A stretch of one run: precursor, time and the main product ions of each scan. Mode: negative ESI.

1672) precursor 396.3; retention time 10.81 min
336.3 = 100

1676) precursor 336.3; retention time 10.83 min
336.3 = 100
253.2 = 10

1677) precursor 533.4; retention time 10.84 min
473.4 = 100
474.4 = 39
475.4 = 7
533.4 = 5

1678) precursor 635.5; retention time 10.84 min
187.1 = 100

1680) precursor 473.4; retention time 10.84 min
473.4 = 100
387.3 = 10
219.1 = 9
457.4 = 7
388.3 = 6

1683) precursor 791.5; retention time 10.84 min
791.5 = 100
255.2 = 44
126.9 = 36

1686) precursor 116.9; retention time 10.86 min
116.9 = 100
100.9 = 28

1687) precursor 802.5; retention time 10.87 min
255.2 = 100
802.5 = 97
281.2 = 79
491.3 = 28
282.3 = 18
417.2 = 16
756.6 = 14
391.2 = 12
153.0 = 11
517.3 = 11

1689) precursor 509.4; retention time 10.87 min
363.2 = 100
433.3 = 92
342.3 = 84
509.3 = 64
101.0 = 63
168.1 = 58
240.2 = 55

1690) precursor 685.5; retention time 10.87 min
641.6 = 100
685.5 = 44
281.2 = 12
283.3 = 10
126.9 = 8
642.6 = 7
683.5 = 6
534.4 = 6
295.3 = 5
685.5 = 5

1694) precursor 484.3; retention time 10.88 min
145.0 = 100

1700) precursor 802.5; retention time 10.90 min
802.5 = 100
255.2 = 61
281.2 = 52
491.3 = 29
282.3 = 19
126.9 = 13
256.2 = 13
235.1 = 11
417.2 = 10
391.2 = 10

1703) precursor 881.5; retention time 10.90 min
301.2 = 100
302.2 = 19
537.3 = 10
126.9 = 3
821.5 = 3
538.3 = 3
253.1 = 3

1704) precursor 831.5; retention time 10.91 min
301.2 = 100
251.2 = 57
785.7 = 25
302.2 = 24
537.3 = 18
786.7 = 15
253.1 = 10
249.2 = 9
787.7 = 8
771.5 = 8

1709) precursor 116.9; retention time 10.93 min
116.9 = 100
100.9 = 34

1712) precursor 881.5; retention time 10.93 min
301.2 = 100
302.2 = 17
537.3 = 10
126.9 = 5
253.1 = 4
538.3 = 3
821.5 = 3
303.2 = 2

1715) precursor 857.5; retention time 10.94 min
857.5 = 100
797.5 = 56
214.8 = 39
255.2 = 36
126.9 = 27
305.2 = 23
798.5 = 19

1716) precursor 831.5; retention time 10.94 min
301.2 = 100
251.2 = 39
785.7 = 38
302.2 = 19
786.7 = 14
249.2 = 10
252.2 = 10
253.1 = 9
771.5 = 7
487.3 = 7

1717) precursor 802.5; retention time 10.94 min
281.2 = 100
255.2 = 86
802.5 = 71
256.2 = 27
755.6 = 24
491.3 = 20
126.9 = 16
282.3 = 15
802.6 = 15
235.1 = 10

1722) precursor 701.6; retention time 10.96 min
641.6 = 100
642.6 = 45
643.6 = 10
312.3 = 2

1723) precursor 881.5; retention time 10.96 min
301.2 = 100
302.2 = 21
537.3 = 7
126.9 = 5
821.5 = 4
538.3 = 3
822.5 = 3
253.1 = 2

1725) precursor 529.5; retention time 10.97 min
529.5 = 100
367.4 = 11

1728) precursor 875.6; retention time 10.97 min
116.9 = 100
875.6 = 93
126.9 = 17
117.9 = 14
827.5 = 11

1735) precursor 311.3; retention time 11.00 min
311.3 = 100
311.2 = 7
221.1 = 6

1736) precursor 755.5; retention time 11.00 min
249.2 = 100
227.2 = 93
250.2 = 27
463.3 = 24
228.2 = 23
281.2 = 19
113.0 = 18
695.5 = 15
255.2 = 13
126.9 = 11

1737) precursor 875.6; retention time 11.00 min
116.9 = 100
126.9 = 96
875.6 = 82
117.9 = 24
239.1 = 17

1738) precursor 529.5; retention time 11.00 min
529.5 = 100
241.1 = 6

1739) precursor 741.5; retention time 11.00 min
680.6 = 100
681.6 = 62
249.2 = 32
682.6 = 21
227.2 = 14
250.2 = 12
463.3 = 11
126.9 = 9
741.5 = 8
464.3 = 8

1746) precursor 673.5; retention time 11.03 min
673.5 = 100
671.5 = 31
269.2 = 24
283.3 = 20
281.2 = 19
611.3 = 7
283.2 = 6
270.2 = 5
323.0 = 5

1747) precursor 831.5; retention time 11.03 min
303.2 = 100
301.2 = 94
249.2 = 63
251.2 = 51
786.7 = 24
302.2 = 22
304.2 = 21
785.7 = 21
539.3 = 15
252.2 = 12

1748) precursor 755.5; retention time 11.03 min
249.2 = 100
227.2 = 83
463.3 = 24
250.2 = 20
228.2 = 17
255.2 = 15
449.3 = 14
464.3 = 13
126.9 = 12
228.2 = 10

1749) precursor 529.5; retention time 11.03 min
529.5 = 100

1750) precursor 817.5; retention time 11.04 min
255.2 = 100
281.2 = 94
256.2 = 30
282.3 = 23
755.6 = 23
303.2 = 21
301.2 = 21
491.3 = 17
756.6 = 14
249.2 = 13

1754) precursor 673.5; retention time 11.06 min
673.5 = 100
269.3 = 26
671.5 = 24
283.3 = 18
282.3 = 12
426.7 = 9
313.2 = 7
282.3 = 7
255.2 = 7
284.3 = 7

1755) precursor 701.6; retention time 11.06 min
641.6 = 100
642.6 = 48
643.6 = 12

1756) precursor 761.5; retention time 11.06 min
116.9 = 100
117.9 = 17
761.5 = 14
161.1 = 13
329.3 = 11
118.9 = 10
269.3 = 4
118.9 = 4
269.2 = 4
715.6 = 4

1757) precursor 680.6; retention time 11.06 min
126.9 = 100
680.6 = 12

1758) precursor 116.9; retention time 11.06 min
116.9 = 100
100.9 = 30
100.9 = 5

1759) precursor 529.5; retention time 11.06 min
529.5 = 100

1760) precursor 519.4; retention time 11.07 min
473.4 = 100
474.4 = 33
475.4 = 11
126.9 = 8
219.1 = 5

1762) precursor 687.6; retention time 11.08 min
641.6 = 100
642.6 = 44
643.6 = 19
685.5 = 7
281.2 = 6
283.3 = 5
687.6 = 4
687.5 = 4
255.2 = 4
329.3 = 3

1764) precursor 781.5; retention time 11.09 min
253.2 = 100
249.2 = 88
254.2 = 21
489.3 = 17
250.2 = 15
235.1 = 13
490.3 = 10
126.9 = 9
702.5 = 7
251.2 = 6

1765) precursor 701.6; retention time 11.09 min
641.6 = 100
642.6 = 43
643.6 = 12

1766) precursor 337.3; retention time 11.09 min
337.3 = 100

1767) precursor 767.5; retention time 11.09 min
126.9 = 100
249.2 = 27
253.2 = 19
489.3 = 10
250.2 = 9
767.5 = 7
701.5 = 4
252.2 = 3
254.2 = 3
765.5 = 3

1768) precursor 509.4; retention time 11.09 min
363.2 = 100
342.3 = 55

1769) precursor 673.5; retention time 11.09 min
673.5 = 100
671.5 = 24
269.2 = 23
283.3 = 18
611.3 = 13
671.5 = 9
284.3 = 7
281.2 = 7
255.0 = 7
671.4 = 7

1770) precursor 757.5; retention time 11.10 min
116.9 = 100
113.0 = 14
227.2 = 14
249.2 = 10
463.3 = 8
424.7 = 7
249.2 = 7
757.5 = 7
255.2 = 5
114.9 = 5

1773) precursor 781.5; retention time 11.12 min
249.2 = 100
253.2 = 99
489.3 = 22
250.2 = 14
251.2 = 11
254.2 = 11
701.5 = 7
253.1 = 7
126.9 = 6
721.5 = 6

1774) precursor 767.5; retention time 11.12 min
126.9 = 100
249.2 = 28
253.2 = 23
489.3 = 7
767.5 = 5
254.2 = 4
721.5 = 3
722.5 = 3
765.5 = 3
329.4 = 3

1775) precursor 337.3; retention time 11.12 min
337.3 = 100

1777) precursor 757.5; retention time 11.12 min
116.9 = 100
113.0 = 14
227.2 = 12
114.9 = 9
228.2 = 7
249.2 = 7
757.5 = 7
255.2 = 7
250.2 = 6
281.2 = 6

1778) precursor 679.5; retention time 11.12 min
126.9 = 100
677.4 = 20
679.4 = 12
601.5 = 8

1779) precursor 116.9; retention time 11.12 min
116.9 = 100
100.9 = 38

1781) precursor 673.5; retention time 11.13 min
673.5 = 100
283.3 = 31
269.2 = 17
671.5 = 7
284.3 = 6
270.3 = 5
269.2 = 4
612.3 = 4
673.5 = 4
297.3 = 4

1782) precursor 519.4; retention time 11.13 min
473.4 = 100
474.4 = 32
475.4 = 5

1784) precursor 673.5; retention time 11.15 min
673.5 = 100
283.3 = 20
269.2 = 17
282.3 = 6
671.5 = 4
284.3 = 4
255.2 = 4
269.2 = 3
270.3 = 3
281.2 = 2

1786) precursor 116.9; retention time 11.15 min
116.9 = 100
100.9 = 26

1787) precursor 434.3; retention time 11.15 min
312.3 = 100
139.0 = 66
337.3 = 53

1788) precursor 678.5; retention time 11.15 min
126.9 = 100
678.4 = 45
363.2 = 17

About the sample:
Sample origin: Asparagopsis taxiformis
Acquired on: Bruker timsTOF
Time: Fall
Sampling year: 2021
Material: gametophyte thalli
Sample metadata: site: Shikmona; temp: 27
Study: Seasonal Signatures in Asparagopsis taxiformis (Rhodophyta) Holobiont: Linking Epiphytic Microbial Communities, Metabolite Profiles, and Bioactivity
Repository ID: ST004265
